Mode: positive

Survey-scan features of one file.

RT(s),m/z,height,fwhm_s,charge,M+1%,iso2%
900,117.959,2.7e1,9,-,-,-
900,113.964,2.7e1,9,-,-,-
900,634.634,2.1e1,7,-,-,-
900,495.473,1.6e1,5,-,-,-
900,543.203,1.5e1,4,-,-,-
900,556.476,1.3e1,8,-,-,-
901,138.977,4.0e1,12,-,-,-
901,632.605,2.5e1,6,-,-,-
901,547.481,1.3e1,7,-,-,-
901,454.798,1.3e1,3,-,-,-
901,125.969,1.1e1,5,-,-,-
901,188.973,1.0e1,7,-,-,-
901,241.885,3.7e1,5,-,-,-
901,608.604,2.8e1,5,-,-,-
901,492.450,2.0e1,3,-,-,-
901,109.521,1.4e1,9,-,-,-
901,927.211,1.3e1,5,-,-,-
902,113.515,1.6e1,4,-,-,-
902,540.191,1.5e1,5,-,-,-
902,605.570,1.4e1,5,-,-,-
902,575.525,1.4e1,5,-,-,-
903,538.531,3.4e1,3,-,-,-
903,146.987,2.5e1,5,-,-,-
903,482.464,2.2e1,4,-,-,-
903,644.591,2.2e1,5,-,-,-
903,137.966,2.1e1,6,-,-,-
903,617.583,9.1e0,4,-,-,-
903,131.528,8.1e0,7,-,-,-
903,114.017,3.3e1,7,-,-,-
903,102.507,1.9e1,16,-,-,-
903,183.967,1.5e1,7,-,-,-
903,136.023,1.3e1,6,-,-,-
903,578.197,1.1e1,4,-,-,-
903,702.537,7.5e0,3,-,-,-
904,110.018,5.1e1,43,-,-,-
904,453.780,4.4e1,12,-,-,-
904,566.562,3.9e1,4,-,-,-
904,574.527,2.7e1,5,-,-,-
904,100.957,2.1e1,4,-,-,-
904,652.672,1.7e1,4,-,-,-
904,149.027,1.2e1,3,-,-,-
904,541.192,3.3e1,4,-,-,-
904,523.508,1.8e1,5,-,-,-
904,651.657,1.5e1,4,-,-,-
904,147.948,1.4e1,6,-,-,-
904,452.416,1.1e1,6,-,-,-
905,540.531,3.0e1,3,-,-,-
905,256.916,2.7e1,6,-,-,-
905,532.481,2.2e1,3,-,-,-
905,658.614,1.7e1,3,-,-,-
905,125.971,1.5e1,9,-,-,-
905,543.201,1.3e1,4,-,-,-
905,142.989,4.2e1,29,-,-,-
905,562.541,3.0e1,5,-,-,-
905,618.590,2.8e1,7,-,-,-
905,117.958,2.6e1,4,-,-,-
905,468.456,2.4e1,6,1,30,-
905,313.902,2.1e1,8,-,-,-
905,113.521,1.5e1,4,-,-,-
905,458.472,8.1e0,4,-,-,-
906,144.979,4.7e1,9,-,-,-
906,113.967,4.1e1,9,-,-,-
906,622.627,3.4e1,9,-,-,-
906,533.489,1.3e1,4,-,-,-
906,554.552,3.0e1,9,-,-,-
906,286.909,2.8e1,9,-,-,-
906,167.985,1.5e1,5,-,-,-
906,615.542,9.1e0,4,-,-,-
907,114.015,3.3e1,32,-,-,-
907,146.976,3.0e1,4,-,-,-
907,546.495,2.9e1,6,-,-,-
907,109.516,1.2e1,10,-,-,-
907,241.888,3.6e1,4,-,-,-
907,518.465,2.3e1,4,-,-,-
907,567.573,1.9e1,3,-,-,-
907,609.613,1.9e1,6,-,-,-
907,183.956,1.8e1,3,-,-,-
907,467.267,1.8e1,5,-,-,-
907,563.528,1.8e1,5,-,-,-
908,244.885,2.9e1,14,-,-,-
908,630.586,2.6e1,8,1,42,-
908,570.607,1.2e1,4,-,-,-
908,144.985,4.8e1,4,-,-,-
908,508.480,3.5e1,6,-,-,-
908,634.622,2.9e1,7,-,-,-
908,610.636,2.5e1,3,-,-,-
908,523.495,2.2e1,3,-,-,-
909,138.974,3.4e1,7,-,-,-
909,539.194,2.4e1,4,-,-,-
909,103.955,2.2e1,12,-,-,-
909,577.549,2.2e1,6,-,-,-
909,413.313,1.5e1,3,-,-,-
909,454.433,1.5e1,5,-,-,-
909,112.968,1.5e1,3,-,-,-
909,109.519,1.4e1,7,-,-,-
909,654.603,1.3e1,8,-,-,-
909,562.526,4.5e1,7,-,-,-
909,552.542,3.9e1,11,-,-,-
909,554.563,3.6e1,3,-,-,-
909,590.567,3.6e1,4,-,-,-
909,485.297,1.7e1,5,-,-,-
909,188.979,1.2e1,7,-,-,-
909,402.833,9.1e0,4,-,-,-
910,512.507,3.1e1,9,-,-,-
910,117.957,2.6e1,4,-,-,-
910,664.656,2.3e1,5,-,-,-
910,207.017,1.5e1,10,-,-,-
910,612.547,1.0e1,6,-,-,-
910,594.589,3.3e1,13,-,-,-
910,604.581,3.0e1,6,-,-,-
910,574.534,2.7e1,2,-,-,-
910,521.487,2.0e1,6,-,-,-
910,137.962,1.9e1,5,-,-,-
910,533.495,1.5e1,4,-,-,-
911,565.546,2.8e1,8,-,-,-
911,560.516,2.5e1,9,-,-,-
911,686.655,1.4e1,4,-,-,-
911,147.946,1.0e1,4,-,-,-
911,641.125,8.1e0,5,-,-,-
911,606.591,4.5e1,15,-,-,-
911,538.528,4.2e1,8,-,-,-
911,156.992,3.0e1,14,-,-,-
911,167.986,2.4e1,6,-,-,-
911,338.345,2.4e1,16,-,-,-
911,603.561,2.0e1,6,-,-,-
911,625.647,1.3e1,4,-,-,-
911,126.965,7.1e0,4,-,-,-
912,538.538,3.5e1,5,-,-,-
912,511.494,1.9e1,3,-,-,-
912,580.217,1.5e1,4,-,-,-
912,535.493,1.4e1,4,-,-,-
912,112.963,1.3e1,4,-,-,-
912,689.660,1.2e1,3,-,-,-
912,528.534,1.4e1,2,-,-,-
912,128.951,1.3e1,6,-,-,-
912,682.613,1.1e1,5,-,-,-
912,154.964,1.0e1,5,-,-,-
913,576.544,4.2e1,4,-,-,-
913,541.199,4.1e1,6,-,-,-
913,146.982,2.7e1,7,-,-,-
913,678.699,1.9e1,5,-,-,-
913,520.480,3.6e1,9,-,-,-
913,506.472,2.2e1,5,-,-,-
913,591.571,1.8e1,4,-,-,-
913,555.574,1.8e1,7,-,-,-
913,726.666,1.0e1,6,-,-,-
914,574.522,3.4e1,5,-,-,-
914,113.966,3.0e1,16,-,-,-
914,313.908,2.9e1,20,-,-,-
914,494.802,2.6e1,4,-,-,-
914,644.612,2.3e1,5,-,-,-
914,570.469,1.8e1,4,-,-,-
914,507.461,1.4e1,3,-,-,-
914,513.526,1.2e1,8,-,-,-
914,626.665,1.1e1,4,-,-,-
914,662.643,2.9e1,9,-,-,-
914,100.957,2.7e1,7,-,-,-
914,660.651,2.4e1,5,-,-,-
914,539.534,2.0e1,5,-,-,-
914,518.470,1.9e1,7,-,-,-
914,103.955,1.7e1,4,-,-,-
914,113.515,1.6e1,6,-,-,-
914,625.632,1.4e1,3,-,-,-
915,566.564,4.3e1,3,-,-,-
915,453.784,4.1e1,15,-,-,-
915,633.615,2.0e1,10,-,-,-
915,183.961,1.9e1,6,-,-,-
915,102.123,1.2e1,4,-,-,-
915,646.619,2.9e1,13,-,-,-
915,558.496,2.9e1,9,-,-,-
915,509.486,2.4e1,5,-,-,-
915,609.606,2.4e1,4,-,-,-
916,534.505,3.7e1,6,-,-,-
916,138.978,4.4e1,11,-,-,-
916,578.557,4.4e1,5,-,-,-
916,620.608,4.3e1,14,-,-,-
916,568.574,3.8e1,8,-,-,-
916,574.532,3.7e1,6,-,-,-
916,588.548,2.8e1,4,-,-,-
916,672.643,2.5e1,2,-,-,-
916,642.579,1.9e1,7,-,-,-
917,608.604,3.6e1,9,-,-,-
917,619.596,2.0e1,5,-,-,-
917,471.321,1.5e1,4,-,-,-
917,647.615,1.4e1,5,-,-,-
917,117.958,3.5e1,3,-,-,-
917,602.560,3.5e1,8,-,-,-
917,686.656,2.0e1,5,-,-,-
917,109.523,1.4e1,4,-,-,-
918,566.551,4.8e1,5,-,-,-
918,526.530,3.6e1,7,-,-,-
918,582.593,3.3e1,6,-,-,-
918,614.560,2.6e1,4,-,-,-
918,102.098,9.1e0,5,-,-,-
918,552.538,4.7e1,9,-,-,-
918,102.506,2.0e1,5,-,-,-
918,438.385,8.1e0,3,-,-,-
919,592.579,4.0e1,3,-,-,-
919,546.501,3.2e1,9,-,-,-
919,588.541,3.2e1,6,-,-,-
